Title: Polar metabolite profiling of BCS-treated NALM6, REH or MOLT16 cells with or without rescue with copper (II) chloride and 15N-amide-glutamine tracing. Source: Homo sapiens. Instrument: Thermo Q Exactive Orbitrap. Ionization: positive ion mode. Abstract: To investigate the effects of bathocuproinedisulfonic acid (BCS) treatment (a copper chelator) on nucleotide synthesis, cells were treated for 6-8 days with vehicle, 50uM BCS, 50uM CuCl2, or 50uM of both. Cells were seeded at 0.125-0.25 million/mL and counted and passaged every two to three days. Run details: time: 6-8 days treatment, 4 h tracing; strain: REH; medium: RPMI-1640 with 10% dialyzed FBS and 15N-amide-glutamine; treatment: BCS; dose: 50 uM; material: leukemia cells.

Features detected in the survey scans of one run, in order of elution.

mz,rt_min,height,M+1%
200.041,11.91,1.4e5,-
404.022,11.91,1.0e5,-
289.102,11.91,8.2e4,-
382.133,11.91,7.6e4,-
277.102,11.93,4.7e5,-
236.051,11.93,3.3e5,-
124.041,11.93,1.7e5,-
363.053,11.93,1.1e5,-
471.090,11.93,1.0e5,-
157.989,11.93,7.7e4,-
388.047,11.96,5.6e5,15
454.096,11.96,5.0e5,18
176.103,11.96,4.7e5,-
590.089,11.96,1.1e5,-
141.051,11.96,9.9e4,-
211.003,11.96,9.2e4,-
172.061,11.96,8.3e4,-
265.066,11.98,2.2e5,-
208.093,11.98,1.4e5,-
203.150,11.98,1.3e5,-
190.050,11.98,1.1e5,-
746.096,11.98,8.4e4,-
144.066,12.01,4.2e5,-
247.092,12.01,1.7e5,-
344.058,12.01,1.6e5,-
117.114,12.01,1.1e5,-
131.054,12.01,8.8e4,-
126.055,12.03,5.1e5,-
97.028,12.03,1.3e5,-
420.318,12.03,9.5e4,-
263.087,12.06,5.8e5,-
190.119,12.06,4.0e5,-
271.053,12.06,1.5e5,-
411.116,12.06,1.1e5,-
308.108,12.06,1.0e5,-
675.163,12.08,7.2e5,27
249.071,12.08,6.5e5,8
245.076,12.08,2.7e5,-
428.082,12.08,1.5e5,-
332.973,12.08,1.3e5,-
259.021,12.08,8.9e4,-
617.819,12.08,8.0e4,-
337.076,12.11,2.0e5,-
333.055,12.11,1.1e5,-
603.142,12.11,9.8e4,-
467.114,12.13,1.5e5,-
618.069,12.13,1.0e5,-
618.195,12.13,9.1e4,-
319.065,12.16,2.4e5,-
284.059,12.16,1.1e5,-
717.977,12.16,9.5e4,-
484.976,12.18,7.5e5,-
502.003,12.18,5.4e5,-
547.973,12.18,3.7e5,-
475.082,12.18,2.5e5,19
444.031,12.18,2.2e5,-
97.029,12.18,1.9e5,-
447.022,12.18,1.2e5,-
505.095,12.18,1.1e5,-
525.954,12.18,8.4e4,-
548.971,12.21,9.0e5,29
507.940,12.21,8.9e5,31
613.122,12.21,4.2e5,27
506.943,12.21,3.7e5,-
497.957,12.21,1.5e5,-
523.972,12.21,1.2e5,-
243.026,12.21,9.2e4,-
529.924,12.21,8.3e4,-
566.977,12.21,8.1e4,-
487.085,12.23,4.9e5,20
524.970,12.23,3.5e5,26
475.988,12.23,1.6e5,-
469.074,12.23,8.5e4,-
184.108,12.26,6.0e5,-
384.076,12.26,5.1e5,12
417.969,12.26,1.5e5,-
333.093,12.26,9.0e4,-
225.016,12.26,8.3e4,-
199.108,12.26,8.1e4,-
307.076,12.28,9.4e5,-
310.008,12.28,6.0e5,-
320.060,12.28,5.8e5,14
292.981,12.28,3.9e5,-
176.995,12.28,3.4e5,-
401.102,12.28,1.7e5,-
314.963,12.28,1.6e5,-
264.082,12.28,1.5e5,-
389.031,12.28,1.2e5,-
825.966,12.28,1.1e5,-
847.934,12.28,1.0e5,-
617.945,12.28,9.9e4,-
344.070,12.28,9.2e4,-
245.040,12.31,2.3e5,-
256.030,12.31,1.1e5,-
305.060,12.31,1.1e5,-
98.984,12.31,9.6e4,-
439.938,12.31,8.3e4,-
337.134,12.33,2.0e5,-
127.039,12.33,1.6e5,-
297.055,12.33,1.5e5,-
356.081,12.33,1.1e5,-
362.984,12.36,7.7e5,8
215.016,12.36,3.7e5,-
400.969,12.36,2.3e5,-
680.994,12.36,2.0e5,-
702.978,12.36,2.0e5,-
468.055,12.36,1.1e5,-
382.958,12.36,1.0e5,-
207.005,12.36,8.5e4,-
724.961,12.36,7.8e4,-
345.055,12.38,8.8e4,-
440.962,12.41,1.6e5,-
385.048,12.41,1.3e5,-
396.076,12.41,1.3e5,-
426.965,12.41,1.1e5,-
362.082,12.43,7.8e5,12
384.966,12.43,2.6e5,-
507.055,12.46,1.6e5,-
506.959,12.48,2.1e5,-
485.986,12.51,5.8e5,12
483.991,12.51,5.0e5,-
716.192,12.51,4.3e5,32
507.956,12.51,3.8e5,26
484.989,12.51,3.6e5,-
353.002,12.51,2.4e5,-
461.104,12.51,2.1e5,-
371.012,12.51,1.7e5,-
505.960,12.53,2.6e5,-
507.110,12.53,1.5e5,-
266.050,12.61,1.6e5,-
493.094,12.61,1.5e5,25
271.005,12.61,1.2e5,-
490.084,12.61,1.1e5,-
249.024,12.61,9.5e4,-
342.041,12.61,9.2e4,-
361.039,12.63,3.7e5,-
248.040,12.63,2.4e5,-
378.065,12.63,2.0e5,-
400.087,12.63,8.3e4,-
335.071,12.63,8.3e4,-
370.076,12.63,7.8e4,-
286.979,12.63,7.7e4,-
306.092,12.66,4.9e5,9
710.074,12.66,3.8e5,-
383.022,12.66,2.9e5,17
710.360,12.66,2.6e5,-
263.087,12.66,1.8e5,-
344.048,12.66,1.0e5,-
338.118,12.66,8.8e4,-
328.074,12.68,4.4e5,-
189.160,12.68,4.4e5,9
228.098,12.68,2.5e5,-
285.155,12.68,1.6e5,-
280.113,12.68,1.5e5,-
230.092,12.68,1.2e5,-
709.788,12.71,3.2e5,20
828.087,12.71,2.8e5,60
403.060,12.71,2.2e5,-
993.705,12.71,2.2e5,-
993.504,12.71,2.1e5,18
234.077,12.71,1.8e5,-
710.503,12.71,1.8e5,-
706.079,12.71,1.1e5,-
392.081,12.71,9.1e4,-
827.753,12.71,8.9e4,-
232.042,12.71,7.6e4,-
359.057,12.73,2.6e5,-
827.921,12.73,2.1e5,127
993.905,12.73,1.9e5,-
425.043,12.73,1.5e5,-
994.105,12.73,1.3e5,-
345.049,12.73,1.2e5,-
321.044,12.73,1.2e5,-
407.042,12.76,3.4e5,13
284.991,12.76,1.7e5,-
320.000,12.76,9.1e4,-
828.755,12.76,8.4e4,-
176.140,12.76,7.6e4,-
243.965,12.78,7.8e5,7
424.101,12.78,5.7e5,18
480.098,12.78,3.1e5,18
464.940,12.78,1.6e5,-
710.646,12.78,1.1e5,-
463.071,12.78,1.1e5,-
362.036,12.78,9.7e4,-
483.973,12.78,9.5e4,-
259.938,12.78,9.2e4,-
710.217,12.81,3.9e5,-
402.086,12.81,3.6e5,13
333.092,12.81,3.3e5,13
485.053,12.81,1.7e5,-
304.022,12.81,1.2e5,-
828.921,12.81,7.9e4,-
709.931,12.84,4.5e5,-
828.421,12.84,2.2e5,-
993.304,12.84,2.0e5,40
369.248,12.86,1.4e5,-
709.644,12.89,1.3e5,-
116.071,12.91,9.4e5,5
334.076,12.91,2.8e5,-
